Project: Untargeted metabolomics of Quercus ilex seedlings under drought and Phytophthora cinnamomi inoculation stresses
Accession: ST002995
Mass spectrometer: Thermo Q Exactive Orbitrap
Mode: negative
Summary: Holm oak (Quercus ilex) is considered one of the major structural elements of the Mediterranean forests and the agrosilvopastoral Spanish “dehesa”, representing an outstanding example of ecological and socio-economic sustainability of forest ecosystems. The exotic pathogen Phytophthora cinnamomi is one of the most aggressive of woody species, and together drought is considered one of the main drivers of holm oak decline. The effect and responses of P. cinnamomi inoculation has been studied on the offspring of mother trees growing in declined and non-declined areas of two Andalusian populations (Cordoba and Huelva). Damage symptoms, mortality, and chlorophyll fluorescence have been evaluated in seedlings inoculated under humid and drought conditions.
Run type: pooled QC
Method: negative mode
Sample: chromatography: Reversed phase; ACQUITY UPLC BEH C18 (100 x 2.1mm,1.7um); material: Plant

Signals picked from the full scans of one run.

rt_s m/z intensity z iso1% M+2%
703 582.8804 3.1e6 - - -
706 112.9817 1.9e6 - - -
706 447.9092 4.9e5 - - -
707 362.9407 2.0e6 - - -
707 786.8430 8.9e5 1 19 -
707 514.8928 4.2e6 - - -
710 425.2579 6.5e5 - - -
711 854.8309 5.7e5 - - -
712 653.5837 1.1e6 - - -
712 721.5706 1.1e6 - - -
712 739.5297 7.9e5 - - -
712 91.0036 2.8e6 - - -
714 780.8262 4.5e5 - - -
717 491.3594 4.2e6 1 33 -
717 559.3466 1.3e6 1 38 -
718 112.9817 2.1e6 - - -
719 385.9386 8.5e5 - - -
722 650.8678 2.1e6 - - -
723 718.8551 1.5e6 - - -
723 473.2823 6.4e5 1 38 -
725 820.8064 4.7e5 - - -
728 519.4051 3.8e6 1 37 -
728 473.3996 2.5e6 - - -
728 587.3927 9.7e5 1 40 -
730 91.0036 2.5e6 - - -
730 214.9339 6.2e5 - - -
730 248.9654 4.5e5 - - -
732 78.9590 3.6e6 - - -
733 112.9815 2.0e6 - - -
736 112.8190 5.5e5 - - -
737 321.2102 1.1e6 1 20 -
738 91.0036 3.0e6 - - -
739 112.9817 2.5e6 - - -
739 379.9215 6.1e5 - - -
741 91.0036 2.7e6 - - -
743 181.9764 8.0e5 - - -
746 112.9817 2.2e6 - - -
748 594.8642 1.2e6 - - -
752 610.8271 8.2e5 - - -
752 458.8887 4.0e6 - - -
752 526.8760 2.4e6 - - -
754 662.8526 5.1e5 - - -
756 882.7775 6.4e5 - - -
757 101.9337 2.5e6 - - -
759 616.8449 9.9e5 - - -
760 678.8151 1.1e6 - - -
760 746.8030 1.0e6 - - -
760 684.8324 8.0e5 - - -
760 588.8473 1.2e6 - - -
761 112.9816 2.3e6 - - -
764 294.9531 1.8e6 - - -
764 532.8417 1.0e6 - - -
764 548.8572 7.6e5 - - -
764 545.8494 5.8e5 - - -
764 300.9193 5.0e5 - - -
765 78.9590 3.9e6 - - -
765 186.9387 9.5e5 - - -
765 510.8598 6.6e5 - - -
765 113.1532 5.0e5 - - -
765 226.9659 4.2e6 - - -
765 91.0036 3.0e6 - - -
765 112.9820 2.4e6 - - -
766 144.9991 9.7e5 - - -
766 752.8200 6.9e5 - - -
766 228.9634 6.5e5 - - -
769 159.9792 1.4e6 1 15 -
769 656.8357 6.3e5 - - -
769 374.8849 1.6e6 - - -
769 600.8295 9.3e5 - - -
769 814.7903 7.2e5 - - -
769 542.8391 7.2e5 - - -
769 227.9663 4.9e5 - - -
769 579.8430 4.6e5 - - -
772 464.8541 1.0e6 - - -
772 668.8167 6.2e5 - - -
772 662.8002 5.5e5 - - -
773 527.4465 3.7e6 1 37 -
773 396.8669 7.5e5 - - -
773 368.9064 4.9e5 - - -
773 420.8904 4.5e5 - - -
774 99.0063 1.1e6 - - -
775 112.9818 2.7e6 - - -
775 442.8727 1.2e6 - - -
776 520.8589 1.8e6 - - -
777 78.9589 4.1e6 - - -
778 300.9317 2.9e6 - - -
778 112.9816 2.8e6 - - -
778 352.9030 1.7e6 - - -
778 306.8977 1.0e6 - - -
779 284.9158 2.6e6 - - -
779 526.8246 8.8e5 - - -
780 91.0036 2.7e6 - - -
780 192.9287 9.3e5 - - -
780 210.9499 4.6e5 - - -
781 146.9233 7.6e5 - - -
781 86.9863 6.0e5 - - -
781 232.9322 5.5e5 - - -
782 594.8128 7.1e5 - - -
782 740.7860 5.0e5 - - -
782 644.8508 1.0e6 1 15 -
782 672.7984 6.4e5 - - -
783 316.8966 4.8e6 - - -
783 384.8842 3.8e6 1 6 -
783 452.8717 2.9e6 - - -
783 508.8757 2.0e6 1 11 -
783 576.8633 1.7e6 1 12 -
783 129.9757 1.2e6 - - -
783 390.8500 1.1e6 - - -
783 458.8372 8.9e5 - - -
783 712.8381 6.1e5 - - -
783 262.9115 4.8e5 - - -
784 514.8418 1.3e6 - - -
784 362.9021 9.2e5 - - -
784 112.8190 7.0e5 - - -
784 394.8909 6.7e5 - - -
784 604.8101 5.5e5 - - -
784 570.8463 5.4e5 - - -
785 372.9011 3.1e6 1 10 -
785 160.9765 3.0e6 - - -
785 440.8886 2.7e6 1 10 -
785 294.9146 2.6e6 - - -
785 582.8300 8.5e5 - - -
785 322.8626 7.1e5 - - -
785 638.8337 4.7e5 - - -
786 288.9364 4.9e5 - - -
787 304.9137 3.7e6 1 7 -
787 527.4464 2.2e6 1 35 -
787 446.8546 1.5e6 - - -
787 132.8678 1.1e6 - - -
787 404.8826 7.9e5 1 29 74
787 146.9974 7.4e5 - - -
787 134.8650 6.1e5 - - -
787 520.8075 5.9e5 - - -
787 588.7956 5.0e5 - - -
787 470.8710 4.8e5 - - -
787 378.8670 1.5e6 - - -
787 452.8202 7.0e5 - - -
787 113.1532 6.7e5 - - -
787 336.8957 6.3e5 - - -
787 176.9601 5.6e5 - - -
787 462.8793 5.0e5 - - -
787 400.8583 4.5e5 - - -
788 402.8844 1.7e6 - - -
788 175.9593 1.5e6 - - -
788 334.8973 1.4e6 - - -
788 328.8802 1.2e6 - - -
788 260.9160 1.2e6 - - -
788 134.8751 9.9e5 - - -
788 178.9488 9.4e5 - - -
788 179.0141 8.7e5 - - -
788 180.9219 8.3e5 - - -
788 326.9038 5.9e5 - - -
788 128.9595 5.8e5 - - -
789 190.9284 1.3e6 - - -
789 173.9260 8.6e5 - - -
789 144.9039 7.0e5 - - -
789 342.8600 4.7e5 - - -
790 206.9726 4.3e6 1 7 -
790 198.9226 3.2e6 - - -
790 154.9327 2.2e6 - - -
790 266.9100 1.6e6 - - -
790 200.9195 1.6e6 1 16 75
790 156.9296 1.4e6 1 16 64
790 136.8720 1.1e6 - - -
790 368.8677 1.0e6 - - -
790 190.8908 8.5e5 - - -
790 188.8938 8.3e5 - - -
790 180.8619 7.7e5 - - -
790 340.8632 7.5e5 - - -
790 146.9008 7.1e5 - - -
790 318.8815 6.9e5 - - -
790 146.9385 6.0e5 - - -
790 270.9063 5.8e5 - - -
790 129.9363 5.5e5 - - -
790 258.9159 4.8e5 - - -
790 470.8208 4.6e5 - - -
790 330.8786 4.6e5 - - -
791 252.8910 6.5e5 - - -
791 178.8649 6.2e5 - - -
791 264.8823 5.3e5 - - -
791 332.8697 4.9e5 - - -
791 110.9428 9.5e5 - - -
791 280.9259 4.4e5 - - -
792 204.8884 1.8e6 - - -
792 310.8798 1.3e6 - - -
792 264.9342 1.0e6 - - -
792 272.8760 9.7e5 - - -
792 268.9069 8.8e5 - - -
792 402.8334 5.4e5 - - -
792 274.8730 5.2e5 - - -
793 166.9936 3.3e6 - - -
793 278.8987 2.8e6 - - -
793 208.9168 2.6e6 - - -
793 204.0301 1.6e6 - - -
793 346.8860 1.3e6 - - -
793 300.8807 1.3e6 - - -
793 240.9430 1.3e6 - - -
793 206.8853 1.0e6 - - -
793 302.8653 9.0e5 - - -
793 208.8841 8.1e5 - - -
